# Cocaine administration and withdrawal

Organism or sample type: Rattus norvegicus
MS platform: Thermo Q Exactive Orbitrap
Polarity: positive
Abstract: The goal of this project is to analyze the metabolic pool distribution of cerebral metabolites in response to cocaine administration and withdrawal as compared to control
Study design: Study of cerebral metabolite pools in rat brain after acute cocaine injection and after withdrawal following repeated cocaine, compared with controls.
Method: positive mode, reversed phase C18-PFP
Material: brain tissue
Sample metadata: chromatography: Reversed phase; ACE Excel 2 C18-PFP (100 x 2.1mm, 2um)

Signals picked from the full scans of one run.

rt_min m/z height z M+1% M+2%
2.57 850.6 7.0e4 - - -
2.57 602.3 5.0e4 - - -
2.57 819.3 4.5e4 1 61 -
2.57 742.5 1.2e5 - - -
2.57 927.0 1.2e5 - - -
2.57 908.7 9.7e4 - - -
2.57 611.9 6.5e4 - - -
2.57 530.2 5.6e4 - - -
2.57 669.6 4.5e4 - - -
2.57 770.4 4.5e4 - - -
2.57 694.0 4.1e4 - - -
2.58 567.5 1.4e5 - - -
2.58 95.9 8.8e4 - - -
2.58 857.4 5.3e4 - - -
2.58 721.2 5.0e4 - - -
2.58 633.6 4.9e4 - - -
2.58 341.4 4.3e4 - - -
2.59 790.5 1.5e5 - - -
2.59 712.8 8.6e4 1 44 -
2.59 361.2 7.6e4 - - -
2.59 854.3 6.4e4 - - -
2.59 612.4 5.7e4 - - -
2.59 318.3 5.5e4 - - -
2.59 564.7 4.0e4 - - -
2.59 566.5 1.7e5 - - -
2.59 570.7 1.4e5 - - -
2.59 481.2 1.1e5 1 46 -
2.59 713.1 6.6e4 - - -
2.59 195.1 6.2e4 - - -
2.59 305.3 4.2e4 - - -
2.59 707.5 4.2e4 - - -
2.60 393.3 1.5e5 1 24 -
2.60 194.2 6.3e4 - - -
2.60 570.4 6.3e4 - - -
2.60 455.0 5.8e4 - - -
2.60 423.3 4.0e4 - - -
2.61 785.4 1.3e5 - - -
2.61 908.4 1.1e5 - - -
2.61 158.2 7.0e4 - - -
2.61 598.9 5.2e4 - - -
2.61 568.7 5.0e4 - - -
2.61 439.4 4.5e4 - - -
2.61 841.2 4.2e4 - - -
2.61 486.1 1.3e5 - - -
2.61 745.3 6.5e4 - - -
2.61 893.6 6.4e4 - - -
2.61 509.4 4.3e4 - - -
2.62 763.1 1.5e5 - - -
2.62 830.3 1.3e5 - - -
2.62 809.3 6.0e4 1 43 -
2.62 538.6 5.9e4 - - -
2.62 578.0 5.8e4 - - -
2.62 340.2 5.4e4 - - -
2.62 684.2 5.1e4 - - -
2.62 932.5 4.4e4 - - -
2.62 711.5 4.3e4 - - -
2.62 773.7 4.1e4 - - -
2.62 991.6 4.0e4 - - -
2.62 601.1 3.9e4 - - -
2.63 893.2 1.2e5 1 69 29
2.63 644.4 6.6e4 - - -
2.63 734.7 6.5e4 - - -
2.63 311.3 6.1e4 - - -
2.63 583.0 6.1e4 1 57 -
2.63 754.5 6.0e4 - - -
2.63 623.2 5.1e4 - - -
2.63 947.7 4.9e4 1 83 -
2.63 884.9 4.5e4 - - -
2.63 843.0 4.5e4 - - -
2.63 558.3 4.4e4 - - -
2.63 663.5 4.2e4 - - -
2.63 895.8 4.1e4 - - -
2.63 712.1 9.1e4 - - -
2.63 551.2 8.1e4 - - -
2.63 569.8 7.2e4 - - -
2.63 327.3 6.1e4 - - -
2.63 599.9 6.1e4 - - -
2.63 720.2 5.9e4 - - -
2.63 559.8 4.7e4 - - -
2.63 438.2 4.6e4 - - -
2.63 603.8 4.0e4 - - -
2.63 582.4 3.9e4 - - -
2.64 595.5 8.8e4 - - -
2.64 911.1 6.7e4 1 53 -
2.64 658.8 4.7e4 - - -
2.64 715.6 4.1e4 - - -
2.64 630.4 3.9e4 - - -
2.65 580.2 1.5e5 - - -
2.65 295.2 1.5e5 1 26 -
2.65 834.8 6.7e4 - - -
2.65 209.2 6.0e4 - - -
2.65 700.3 4.0e4 - - -
2.66 375.1 1.5e5 1 20 -
2.66 929.8 5.7e4 - - -
2.66 373.1 5.5e4 - - -
2.66 224.2 4.7e4 - - -
2.66 823.1 4.3e4 - - -
2.67 530.0 1.4e5 - - -
2.67 997.8 9.5e4 - - -
2.67 567.6 6.9e4 - - -
2.67 690.9 6.1e4 - - -
2.67 794.2 6.1e4 1 59 -
2.67 837.0 5.6e4 - - -
2.67 729.7 1.6e5 1 27 -
2.67 638.4 1.1e5 1 33 23
2.67 671.0 1.0e5 - - -
2.67 474.5 5.6e4 - - -
2.67 701.6 5.6e4 - - -
2.67 760.8 5.6e4 1 39 -
2.67 718.4 4.9e4 - - -
2.67 273.2 4.5e4 - - -
2.67 611.6 4.3e4 - - -
2.67 765.5 4.2e4 - - -
2.67 602.7 4.2e4 - - -
2.67 794.8 4.0e4 - - -
2.68 734.0 1.5e5 - - -
2.68 547.6 7.8e4 - - -
2.68 539.5 7.8e4 1 33 -
2.68 692.1 6.9e4 - - -
2.68 891.4 6.2e4 - - -
2.68 753.8 6.1e4 - - -
2.68 566.1 5.7e4 - - -
2.68 403.3 5.4e4 - - -
2.68 381.1 5.3e4 - - -
2.68 845.2 4.5e4 - - -
2.68 594.4 4.2e4 - - -
2.69 674.4 1.0e5 - - -
2.69 392.4 8.7e4 1 24 -
2.69 565.2 7.0e4 - - -
2.69 267.3 6.3e4 - - -
2.69 511.1 5.7e4 - - -
2.69 876.6 5.5e4 - - -
2.69 694.5 4.5e4 1 72 -
2.69 843.6 4.3e4 - - -
2.69 564.0 4.1e4 - - -
2.69 888.6 3.9e4 - - -
2.69 529.0 1.6e5 - - -
2.69 525.9 9.9e4 - - -
2.69 836.2 8.5e4 - - -
2.69 450.0 7.3e4 - - -
2.69 262.2 4.4e4 - - -
2.69 779.0 4.1e4 - - -
2.70 975.8 1.6e5 1 51 -
2.70 941.1 9.5e4 - - -
2.70 854.9 6.4e4 - - -
2.70 343.3 6.3e4 - - -
2.70 837.8 5.1e4 - - -
2.70 764.4 4.6e4 - - -
2.70 462.6 4.3e4 - - -
2.70 212.2 4.1e4 - - -
2.70 771.0 1.2e5 1 45 -
2.70 898.4 1.1e5 - - -
2.70 875.7 8.3e4 - - -
2.70 348.0 7.4e4 - - -
2.70 862.2 7.1e4 - - -
2.70 673.1 6.0e4 - - -
2.70 674.1 5.9e4 - - -
2.70 766.1 5.3e4 1 68 -
2.70 349.4 5.2e4 - - -
2.70 675.9 4.6e4 - - -
2.70 471.6 4.4e4 - - -
2.71 402.8 1.3e5 - - -
2.71 856.0 1.2e5 - - -
2.71 156.2 8.9e4 - - -
2.71 351.0 8.8e4 - - -
2.71 346.0 8.7e4 - - -
2.71 367.9 8.0e4 - - -
2.71 894.7 7.7e4 - - -
2.71 722.3 7.7e4 - - -
2.71 423.5 6.8e4 - - -
2.71 770.1 6.6e4 - - -
2.71 231.3 6.5e4 - - -
2.71 350.2 6.0e4 - - -
2.71 260.0 5.7e4 - - -
2.71 330.9 4.8e4 - - -
2.71 368.9 4.2e4 - - -
2.72 680.0 5.2e4 - - -
2.72 369.8 4.9e4 - - -
2.72 940.5 4.8e4 - - -
2.72 856.4 4.3e4 1 81 -
2.72 230.3 4.2e4 - - -
2.72 919.4 1.1e5 1 41 -
2.72 907.5 6.4e4 - - -
2.72 613.1 6.1e4 - - -
2.72 747.2 5.9e4 - - -
2.72 761.2 5.0e4 - - -
2.72 845.7 5.0e4 - - -
2.72 796.3 4.6e4 - - -
2.72 899.8 4.0e4 - - -
2.72 514.3 4.0e4 - - -
2.72 703.6 4.0e4 - - -
2.73 735.6 1.6e5 1 53 -
2.73 243.2 9.4e4 - - -
2.73 785.1 6.7e4 - - -
2.73 925.3 6.0e4 - - -
2.73 739.0 5.4e4 - - -
2.74 438.0 1.3e5 1 24 -
2.74 837.1 1.1e5 - - -
2.74 693.0 1.0e5 - - -
2.74 613.5 8.7e4 - - -
